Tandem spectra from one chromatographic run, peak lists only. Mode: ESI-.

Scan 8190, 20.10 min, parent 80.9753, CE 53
+++ (above 30% of base peak): 54.0846 / 54.8865 / 69.4692 / 71.6230 / 75.5011 / 75.6283

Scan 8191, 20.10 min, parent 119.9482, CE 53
+++ (above 30% of base peak): 61.9884
+ (below 10%): 72.7497 / 76.3948 / 79.1315 / 82.5927 / 83.3912 / 87.8113 / 91.3609 / 106.5986

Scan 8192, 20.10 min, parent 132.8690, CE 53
+++ (above 30% of base peak): 68.9959 / 132.8693
++ (10-30%): 55.0776 / 91.9920

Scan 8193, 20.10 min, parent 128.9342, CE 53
+++ (above 30% of base peak): 84.9436
++ (10-30%): 57.5703 / 105.2031 / 109.7433

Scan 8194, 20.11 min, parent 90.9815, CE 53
+++ (above 30% of base peak): 51.4665 / 53.6777 / 60.1443

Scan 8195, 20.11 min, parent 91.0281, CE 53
+++ (above 30% of base peak): 50.3838 / 54.4082 / 59.6146 / 62.3717 / 63.3035 / 75.6470 / 77.1574 / 86.7624

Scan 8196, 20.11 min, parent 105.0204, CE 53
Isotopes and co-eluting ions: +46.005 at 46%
+++ (above 30% of base peak): 59.0138
++ (10-30%): 50.4457 / 68.2819 / 75.8223 / 84.2032 / 105.0210
+ (below 10%): 51.4985 / 56.1153 / 57.8681 / 58.7796

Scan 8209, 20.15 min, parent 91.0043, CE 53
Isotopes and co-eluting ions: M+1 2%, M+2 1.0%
+++ (above 30% of base peak): 58.3307

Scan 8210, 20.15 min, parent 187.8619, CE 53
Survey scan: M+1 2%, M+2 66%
+++ (above 30% of base peak): 61.9883 / 141.8694 / 159.8800
+ (below 10%): 187.8622

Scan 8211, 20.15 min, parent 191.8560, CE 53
+++ (above 30% of base peak): 61.9883 / 145.8633
++ (10-30%): 163.8741
+ (below 10%): 56.9631 / 57.0508 / 91.9905 / 119.0635 / 150.0663

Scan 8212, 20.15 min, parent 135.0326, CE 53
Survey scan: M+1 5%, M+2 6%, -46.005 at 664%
+++ (above 30% of base peak): 65.0146 / 89.0252 / 92.0262 / 135.0324
++ (10-30%): 66.0101 / 91.9901
+ (below 10%): 50.0461 / 81.1114 / 111.8655 / 125.0143

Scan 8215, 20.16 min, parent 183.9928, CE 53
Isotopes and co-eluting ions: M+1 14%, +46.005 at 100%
+++ (above 30% of base peak): 68.9959 / 69.9995
++ (10-30%): 57.9758 / 91.9937 / 112.9876 / 113.9904 / 182.0547

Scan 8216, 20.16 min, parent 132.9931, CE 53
+++ (above 30% of base peak): 68.9958
++ (10-30%): 64.0199 / 71.9180 / 91.9893 / 108.9127 / 115.0048

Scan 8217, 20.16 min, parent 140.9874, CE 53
+++ (above 30% of base peak): 65.3174 / 67.2801 / 84.5310 / 115.3673

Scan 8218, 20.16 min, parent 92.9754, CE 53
+++ (above 30% of base peak): 51.6676 / 53.5265 / 54.8969 / 56.6613 / 60.4040 / 65.0146

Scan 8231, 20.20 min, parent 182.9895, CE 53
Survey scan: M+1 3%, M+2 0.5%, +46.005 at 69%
+++ (above 30% of base peak): 68.9958
++ (10-30%): 112.9871

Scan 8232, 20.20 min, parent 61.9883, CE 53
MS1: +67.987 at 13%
+++ (above 30% of base peak): 61.9883

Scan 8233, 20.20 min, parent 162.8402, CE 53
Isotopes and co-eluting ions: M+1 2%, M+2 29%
+++ (above 30% of base peak): 162.8405
++ (10-30%): 61.9884
+ (below 10%): 50.9369 / 51.9708 / 91.9893 / 112.8964 / 118.9941

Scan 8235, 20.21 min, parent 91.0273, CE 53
+++ (above 30% of base peak): 59.7481 / 75.6822 / 79.1625

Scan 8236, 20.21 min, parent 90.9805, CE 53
+++ (above 30% of base peak): 54.2917 / 54.3615 / 56.7016 / 63.9013 / 87.0301

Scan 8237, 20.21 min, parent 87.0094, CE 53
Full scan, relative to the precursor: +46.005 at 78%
+++ (above 30% of base peak): 58.9260 / 65.0657

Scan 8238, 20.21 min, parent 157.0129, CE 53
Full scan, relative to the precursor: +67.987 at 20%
+++ (above 30% of base peak): 63.2745 / 86.7334 / 89.0252 / 114.5350 / 142.3573 / 144.3418
++ (10-30%): 52.1244

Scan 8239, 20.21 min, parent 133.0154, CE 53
+++ (above 30% of base peak): 68.9959 / 71.0138
++ (10-30%): 69.9652 / 79.9345 / 93.1020

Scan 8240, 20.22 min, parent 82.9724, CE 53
+++ (above 30% of base peak): 51.1932 / 51.9475

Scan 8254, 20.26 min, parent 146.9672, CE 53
+++ (above 30% of base peak): 61.9883

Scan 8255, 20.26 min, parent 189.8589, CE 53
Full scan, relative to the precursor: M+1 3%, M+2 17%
+++ (above 30% of base peak): 61.9884 / 143.8666 / 161.8770
+ (below 10%): 142.8958 / 189.8590

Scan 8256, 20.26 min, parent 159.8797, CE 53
+++ (above 30% of base peak): 61.9883 / 91.9916 / 141.8696 / 159.8802

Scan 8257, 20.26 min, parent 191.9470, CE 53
+++ (above 30% of base peak): 61.9883
++ (10-30%): 145.8641 / 163.8743
+ (below 10%): 56.9849

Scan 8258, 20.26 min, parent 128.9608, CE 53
+++ (above 30% of base peak): 84.9436
++ (10-30%): 57.6200 / 59.7275 / 64.9294 / 91.9901

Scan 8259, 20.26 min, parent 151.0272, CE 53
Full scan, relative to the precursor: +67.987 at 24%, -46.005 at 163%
+++ (above 30% of base peak): 89.3407 / 91.9905 / 148.6056 / 151.0277

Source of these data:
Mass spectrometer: Thermo Q Exactive Orbitrap
Run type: pooled QC
This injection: chromatography: HILIC; Merck SeQuant ZIC-HILIC (150 x 2.1 mm, 5 µm); treatment group: Quality Control; sample source: Quality Control; material: Duodenum
Study: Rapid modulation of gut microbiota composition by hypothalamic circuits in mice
